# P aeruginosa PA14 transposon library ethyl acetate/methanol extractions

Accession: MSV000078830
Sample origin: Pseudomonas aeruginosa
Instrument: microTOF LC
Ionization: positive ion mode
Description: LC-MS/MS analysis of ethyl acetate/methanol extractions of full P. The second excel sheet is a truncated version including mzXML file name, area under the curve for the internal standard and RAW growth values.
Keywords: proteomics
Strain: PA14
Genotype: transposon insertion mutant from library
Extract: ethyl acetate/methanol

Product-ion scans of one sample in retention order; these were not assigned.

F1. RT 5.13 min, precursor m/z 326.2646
++++, above 70% of base peak	172.076 324.232
+++, 30-70%	159.068 198.091
++, 10-30%	158.060 160.076 168.079 173.082 183.067 184.077 185.084 186.090 199.098
+, below 10%	196.082 200.101 212.108 226.125 310.227

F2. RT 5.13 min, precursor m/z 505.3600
++++, above 70% of base peak	153.129
+++, 30-70%	171.139
++, 10-30%	135.116
+, below 10%	83.085 95.084 97.063 107.084 109.105 111.115 154.131 172.142

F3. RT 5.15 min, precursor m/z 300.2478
++++, above 70% of base peak	159.069 172.077
+++, 30-70%	298.218
++, 10-30%	160.074 173.083 184.077 185.084
+, below 10%	145.054 146.068 161.075 168.081 174.086 186.094 188.102 214.124

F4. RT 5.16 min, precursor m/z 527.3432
++++, above 70% of base peak	211.131 357.189 381.261
++, 10-30%	169.047 212.133 287.118 358.185 382.270
+, below 10%	83.016 153.131 170.051 170.991 187.054 203.020 245.036 263.045 301.123 411.205

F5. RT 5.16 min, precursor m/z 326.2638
++++, above 70% of base peak	172.077
+++, 30-70%	159.068 198.092 324.231
++, 10-30%	173.084 184.077 185.086 186.087 199.095
+, below 10%	145.051 158.060 160.075 175.054 182.091 183.069 190.030 196.075 200.111

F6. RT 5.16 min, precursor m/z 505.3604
++++, above 70% of base peak	153.128
+++, 30-70%	171.139
++, 10-30%	135.118 154.132
+, below 10%	93.071 95.086 97.063 107.088 111.116 172.144

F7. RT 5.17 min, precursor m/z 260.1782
++++, above 70% of base peak	175.065
+++, 30-70%	147.070 176.066
++, 10-30%	92.065 116.048 119.075 148.078 157.052 186.070 188.069 189.076 200.061 258.146
+, below 10%	146.076

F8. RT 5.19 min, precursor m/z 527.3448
++++, above 70% of base peak	211.131 357.191 381.263
+++, 30-70%	382.268
++, 10-30%	187.054 212.131 358.196
+, below 10%	135.120 137.135 153.139 169.054 227.089 245.106 263.041 270.709 359.197 383.263 492.737

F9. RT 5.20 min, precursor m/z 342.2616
++++, above 70% of base peak	340.230
+++, 30-70%	159.067 172.077 184.072 324.228
++, 10-30%	146.027 158.059 173.084 176.068 183.066 188.070 196.092 198.089 214.106 224.102 238.129 284.288 312.195

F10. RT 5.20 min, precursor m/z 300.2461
++++, above 70% of base peak	298.215
+++, 30-70%	159.067 172.077 173.081 184.078
++, 10-30%	129.976 130.071 161.079 162.052 168.088 175.062 185.084 186.069 198.083 212.166 214.086 227.089 245.106

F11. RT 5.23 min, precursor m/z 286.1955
++++, above 70% of base peak	186.056
+++, 30-70%	175.061 188.070
++, 10-30%	146.061 159.063
+, below 10%	132.045 135.120 158.100 162.052 174.053 176.063 184.082 187.061 189.078 198.092 200.070 202.085 214.083

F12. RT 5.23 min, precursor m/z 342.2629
++++, above 70% of base peak	159.068 172.077 340.225
+++, 30-70%	162.052 175.059 185.081 230.117
++, 10-30%	158.057 160.074 184.076 187.095 188.076 196.070 198.097 214.118 224.102 226.127 228.137

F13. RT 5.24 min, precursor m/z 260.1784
++++, above 70% of base peak	175.062
++, 10-30%	146.107 147.071 186.062 187.083 188.069

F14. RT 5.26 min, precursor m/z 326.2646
++++, above 70% of base peak	172.077 324.234
+++, 30-70%	159.069 173.081 198.093
++, 10-30%	160.077 184.079 185.086 186.092
+, below 10%	161.080 168.083 170.062 199.096 200.108 214.124 224.108 226.125 256.171

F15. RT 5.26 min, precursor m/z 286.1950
++++, above 70% of base peak	175.064 186.058
+++, 30-70%	188.071
++, 10-30%	146.059 159.064 201.079 202.086
+, below 10%	128.051 130.064 133.046 147.057 174.047 176.066 184.072 187.054 198.092 200.069 203.148

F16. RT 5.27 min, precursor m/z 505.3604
++++, above 70% of base peak	153.129
+++, 30-70%	171.140
++, 10-30%	135.119
+, below 10%	93.071 95.086 97.065 107.089 109.104 111.116 136.123 154.131 172.142

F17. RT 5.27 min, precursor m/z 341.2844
++++, above 70% of base peak	159.075 172.076 196.077
+++, 30-70%	117.095 123.115 130.064 158.060 160.078 175.055 184.085 198.101 200.079 217.106 230.125 240.241 271.066 324.236
++, 10-30%	244.129

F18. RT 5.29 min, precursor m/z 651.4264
++++, above 70% of base peak	153.128 171.138
++, 10-30%	97.067 111.117 135.117 136.122 189.153 213.078 258.138 293.129 325.247
+, below 10%	83.051 147.080 153.055 211.100 323.261 359.292 568.342

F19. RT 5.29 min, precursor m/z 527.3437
++++, above 70% of base peak	357.190 381.263
+++, 30-70%	211.129
++, 10-30%	187.061 358.190 382.267
+, below 10%	98.979 169.056 212.132 220.018 222.103 245.037 281.133 289.178 313.120 331.142 359.196 424.272

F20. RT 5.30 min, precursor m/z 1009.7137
++++, above 70% of base peak	171.140
+++, 30-70%	153.128
++, 10-30%	189.149 341.270 359.283
+, below 10%	111.045 129.060 135.117 154.132 171.065 172.143 190.154 201.078 239.093 257.102 275.111 293.126 360.286

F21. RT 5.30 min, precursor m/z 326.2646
++++, above 70% of base peak	172.076 324.235
+++, 30-70%	184.078 198.092
++, 10-30%	159.070 160.076 173.083 185.087 186.092
+, below 10%	170.064 174.086 183.069 199.093 200.110 210.089 214.126 238.112 284.199

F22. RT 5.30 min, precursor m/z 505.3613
++++, above 70% of base peak	153.129
+++, 30-70%	171.140
++, 10-30%	135.118 154.130
+, below 10%	69.070 93.072 95.088 97.067 107.091 109.104 111.115 163.149 172.143 189.145

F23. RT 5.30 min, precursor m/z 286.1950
++++, above 70% of base peak	175.063 186.056
+++, 30-70%	188.068
++, 10-30%	120.044 146.059 147.062 174.052 189.076 200.071
+, below 10%	123.122 132.041 142.068 176.057 215.073 224.102 228.109 242.112 247.136

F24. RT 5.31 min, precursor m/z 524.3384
++++, above 70% of base peak	211.131 357.188 381.265
+++, 30-70%	171.139
++, 10-30%	111.114 153.130 169.047
+, below 10%	85.026 101.057 131.003 133.098 135.128 173.015 187.055 263.056 265.117 339.105 358.186

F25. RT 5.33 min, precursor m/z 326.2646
++++, above 70% of base peak	172.076
+++, 30-70%	159.068
++, 10-30%	160.077 173.080 184.077 190.030 198.095 199.098 324.232
+, below 10%	120.044 144.042 146.020 175.055 183.061 186.093 227.127 240.142 294.305

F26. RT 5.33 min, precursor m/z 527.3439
++++, above 70% of base peak	381.263
+++, 30-70%	211.130 357.189
++, 10-30%	153.123 169.043 187.063 218.122 227.060 228.205 320.905 329.143 358.185 382.261 424.271 429.473
+, below 10%	163.035 355.207 386.200

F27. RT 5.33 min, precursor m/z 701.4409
++++, above 70% of base peak	409.292
+++, 30-70%	315.107
++, 10-30%	211.129 219.121 241.071 333.121 410.295 503.250 531.267 555.350
+, below 10%	153.123 169.051 225.019 316.117 357.221 362.804 391.088 445.309

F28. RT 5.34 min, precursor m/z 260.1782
++++, above 70% of base peak	175.062
+++, 30-70%	159.072 188.075
++, 10-30%	93.052 147.067 162.052 172.066 174.056 186.065 189.078 201.072 234.077

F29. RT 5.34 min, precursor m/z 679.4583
++++, above 70% of base peak	171.141 181.160 199.170
+++, 30-70%	153.128 163.152
++, 10-30%	97.068 107.086 111.043 129.055 135.122 154.135 161.136 172.144 217.178 239.091 257.095 275.120 293.122

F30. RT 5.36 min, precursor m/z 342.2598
++++, above 70% of base peak	159.068
+++, 30-70%	172.079 175.064
++, 10-30%	156.079 158.063 162.060 173.074 184.069 186.088 213.114 225.986 228.134 230.122 238.121 246.145 279.121 324.232 340.232
